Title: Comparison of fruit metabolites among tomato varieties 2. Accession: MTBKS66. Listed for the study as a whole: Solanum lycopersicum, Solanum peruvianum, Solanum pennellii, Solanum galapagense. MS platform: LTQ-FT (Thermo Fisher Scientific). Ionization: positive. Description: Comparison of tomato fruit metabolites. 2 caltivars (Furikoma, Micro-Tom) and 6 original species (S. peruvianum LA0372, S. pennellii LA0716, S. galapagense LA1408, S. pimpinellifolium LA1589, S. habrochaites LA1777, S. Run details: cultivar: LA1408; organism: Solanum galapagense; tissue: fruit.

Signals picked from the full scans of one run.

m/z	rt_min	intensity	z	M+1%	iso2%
267.951	5.52	8.0e4	-	-	-
312.999	5.52	1.8e4	-	-	-
553.263	5.55	4.6e4	-	-	-
1123.685	5.55	3.7e4	-	-	-
1114.559	5.55	1.5e4	-	-	-
611.277	5.55	1.2e4	-	-	-
215.848	5.55	8.9e3	-	-	-
269.813	5.58	9.0e3	-	-	-
812.406	5.58	5.2e3	-	-	-
1101.704	5.60	9.3e4	-	-	-
540.614	5.60	3.8e4	-	-	-
1103.710	5.60	2.0e4	-	-	-
415.450	5.60	1.6e4	-	-	-
612.291	5.60	1.5e4	-	-	-
1361.267	5.60	1.5e4	1	65	-
540.948	5.60	1.4e4	3	81	-
539.606	5.60	1.4e4	-	-	-
269.809	5.60	1.2e4	-	-	-
553.587	5.60	1.2e4	-	-	-
359.752	5.60	1.1e4	-	-	-
810.846	5.60	1.0e4	-	-	-
267.952	5.63	4.7e4	-	-	-
553.268	5.68	3.4e4	3	71	-
607.268	5.71	1.4e4	-	-	-
377.043	5.71	1.0e4	-	-	-
1118.743	5.71	9.8e3	1	74	-
625.279	5.71	7.7e3	-	-	-
547.940	5.71	6.8e3	-	-	-
1361.785	5.71	6.5e3	-	-	-
313.993	5.74	1.4e4	-	-	-
1114.573	5.76	7.8e3	1	85	-
269.949	5.79	1.7e4	-	-	-
1119.735	5.79	7.2e3	-	-	-
810.396	5.82	7.2e4	-	-	-
1123.689	5.82	2.9e4	-	-	-
1360.771	5.82	8.4e3	-	-	-
269.811	5.82	7.7e3	-	-	-
1125.702	5.82	6.6e3	-	-	-
811.453	5.82	6.4e3	-	-	-
611.289	5.87	7.2e4	-	-	-
1114.563	5.90	1.2e4	-	-	-
810.953	5.90	9.7e3	-	-	-
1118.733	5.93	1.3e4	-	-	-
539.623	5.93	9.5e3	-	-	-
379.039	5.93	7.6e3	-	-	-
309.987	5.93	5.4e3	-	-	-
830.397	5.96	9.1e3	-	-	-
553.264	5.98	2.9e4	-	-	-
1218.575	5.98	1.9e4	1	45	-
1115.067	5.98	1.4e4	-	-	-
1125.692	5.98	8.2e3	-	-	-
834.915	6.01	1.2e4	-	-	-
359.744	6.01	9.0e3	-	-	-
266.958	6.01	6.3e3	-	-	-
609.242	6.04	8.3e3	-	-	-
307.998	6.07	5.0e4	-	-	-
811.904	6.07	9.2e3	-	-	-
267.951	6.09	5.2e4	-	-	-
311.002	6.09	4.9e4	-	-	-
553.934	6.12	1.1e4	-	-	-
235.176	6.15	1.2e4	-	-	-
1101.660	6.18	1.3e4	1	86	-
325.102	6.21	5.4e4	-	-	-
1102.707	6.21	5.3e4	-	-	-
325.130	6.21	1.1e4	-	-	-
378.035	6.24	8.9e4	-	-	-
361.134	6.24	6.2e4	-	-	-
381.079	6.24	3.7e4	-	-	-
355.124	6.27	4.1e4	-	-	-
505.169	6.27	3.2e4	-	-	-
273.076	6.27	2.0e4	-	-	-
649.207	6.30	9.1e4	1	25	-
487.159	6.30	6.7e4	-	-	-
811.273	6.30	5.6e4	1	37	-
679.231	6.30	4.2e4	-	-	-
307.102	6.30	3.2e4	-	-	-
525.122	6.30	3.2e4	-	-	-
451.145	6.30	2.4e4	-	-	-
378.024	6.30	7.9e3	-	-	-
649.231	6.33	4.3e4	-	-	-
385.171	6.33	4.0e4	-	-	-
145.050	6.33	2.7e4	-	-	-
487.174	6.33	2.4e4	-	-	-
168.066	6.33	2.3e4	-	-	-
361.134	6.35	6.2e4	-	-	-
222.097	6.35	5.9e4	-	-	-
360.150	6.35	5.9e4	-	-	-
384.150	6.35	4.3e4	-	-	-
234.097	6.35	4.2e4	-	-	-
391.145	6.35	3.2e4	-	-	-
204.085	6.35	1.8e4	-	-	-
667.217	6.35	1.8e4	-	-	-
219.027	6.38	4.4e4	-	-	-
810.416	6.41	9.1e4	-	-	-
503.208	6.41	5.4e4	-	-	-
609.270	6.41	3.8e4	1	34	-
885.248	6.41	2.1e4	-	-	-
1047.299	6.43	1.0e4	-	-	-
360.150	6.46	1.0e5	-	-	-
490.177	6.46	7.3e4	-	-	-
249.206	6.46	5.0e4	-	-	-
255.107	6.46	3.5e4	-	-	-
324.207	6.46	1.3e4	-	-	-
269.083	6.46	1.2e4	-	-	-
364.269	6.49	5.2e4	-	-	-
1065.308	6.49	5.0e4	-	-	-
431.139	6.49	2.6e4	-	-	-
847.290	6.51	4.6e4	-	-	-
523.186	6.51	4.6e4	-	-	-
449.149	6.51	4.1e4	-	-	-
296.134	6.51	3.5e4	-	-	-
537.165	6.51	3.3e4	-	-	-
251.076	6.51	3.2e4	-	-	-
611.202	6.51	3.0e4	-	-	-
685.223	6.51	2.5e4	-	-	-
286.094	6.51	2.4e4	-	-	-
1142.415	6.54	5.6e4	-	-	-
1369.466	6.54	4.7e4	1	83	-
1189.402	6.54	2.7e4	-	-	-
380.032	6.57	6.7e4	-	-	-
610.200	6.57	3.3e4	-	-	-
1044.377	6.57	2.9e4	-	-	-
268.085	6.57	2.1e4	-	-	-
138.055	6.60	7.4e4	-	-	-
702.264	6.60	6.5e4	1	32	-
382.082	6.60	2.6e4	-	-	-
724.197	6.62	3.3e4	-	-	-
783.214	6.62	3.0e4	-	-	-
515.082	6.65	3.0e4	-	-	-
513.085	6.68	3.4e4	-	-	-
138.055	6.68	3.3e4	-	-	-
295.102	6.70	6.9e4	-	-	-
610.217	6.70	1.7e4	-	-	-
428.037	6.73	3.4e4	-	-	-
593.201	6.73	2.1e4	-	-	-
505.176	6.79	8.1e4	-	-	-
1009.347	6.79	6.2e4	-	-	-
637.219	6.79	6.1e4	-	-	-
847.293	6.79	5.4e4	-	-	-
351.069	6.79	5.2e4	1	18	-
330.139	6.79	4.0e4	-	-	-
603.153	6.79	3.6e4	-	-	-
543.124	6.79	2.8e4	-	-	-
1113.450	6.79	2.6e4	-	-	-
817.283	6.79	2.4e4	-	-	-
855.240	6.79	1.6e4	-	-	-
195.087	6.79	1.5e4	-	-	-
249.206	6.82	5.1e4	-	-	-
655.229	6.82	3.0e4	-	-	-
607.172	6.85	6.2e4	-	-	-
168.066	6.85	2.6e4	-	-	-
263.016	6.85	2.2e4	-	-	-
810.397	6.85	2.1e4	-	-	-
811.919	6.85	1.5e4	-	-	-
207.159	6.85	1.3e4	-	-	-
381.035	6.85	1.2e4	-	-	-
1027.382	6.88	3.8e4	-	-	-
571.225	6.88	1.9e4	-	-	-
609.270	6.91	4.7e4	1	45	-
294.264	6.91	2.7e4	-	-	-
589.198	6.91	1.6e4	-	-	-
305.087	6.97	9.7e4	-	-	-
356.101	6.97	8.2e4	-	-	-
313.113	6.97	7.3e4	-	-	-
277.103	6.97	5.8e4	-	-	-
376.041	6.97	1.9e4	-	-	-
611.287	6.97	1.4e4	-	-	-
607.208	6.99	6.8e4	-	-	-
361.053	7.02	6.6e4	-	-	-
340.124	7.02	5.1e4	-	-	-
683.143	7.02	4.1e4	-	-	-
308.096	7.02	3.9e4	-	-	-
309.998	7.02	1.8e4	-	-	-
308.000	7.02	1.4e4	-	-	-
159.113	7.04	9.8e4	-	-	-
355.123	7.04	4.8e4	-	-	-
366.285	7.04	4.8e4	-	-	-
620.197	7.04	3.8e4	-	-	-
170.081	7.16	1.8e4	-	-	-
195.087	7.16	1.2e4	-	-	-
213.097	7.18	1.5e4	-	-	-
251.069	7.30	3.2e4	-	-	-
268.104	7.30	3.0e4	-	-	-
207.159	7.30	1.5e4	-	-	-
610.293	7.33	7.9e3	-	-	-
609.258	7.35	1.9e4	-	-	-
324.207	7.35	1.4e4	-	-	-
249.206	7.38	5.3e4	-	-	-
294.263	7.38	2.7e4	-	-	-
250.038	7.38	2.2e4	-	-	-
810.372	7.38	1.6e4	-	-	-
252.217	7.38	1.2e4	-	-	-
378.025	7.38	9.6e3	-	-	-
230.990	7.40	8.5e3	-	-	-
198.185	7.43	1.8e4	-	-	-
380.036	7.43	6.5e3	-	-	-
1495.778	7.46	1.2e4	-	-	-
1118.718	7.51	1.3e4	-	-	-
309.997	7.51	1.2e4	-	-	-
540.945	7.57	1.9e4	-	-	-
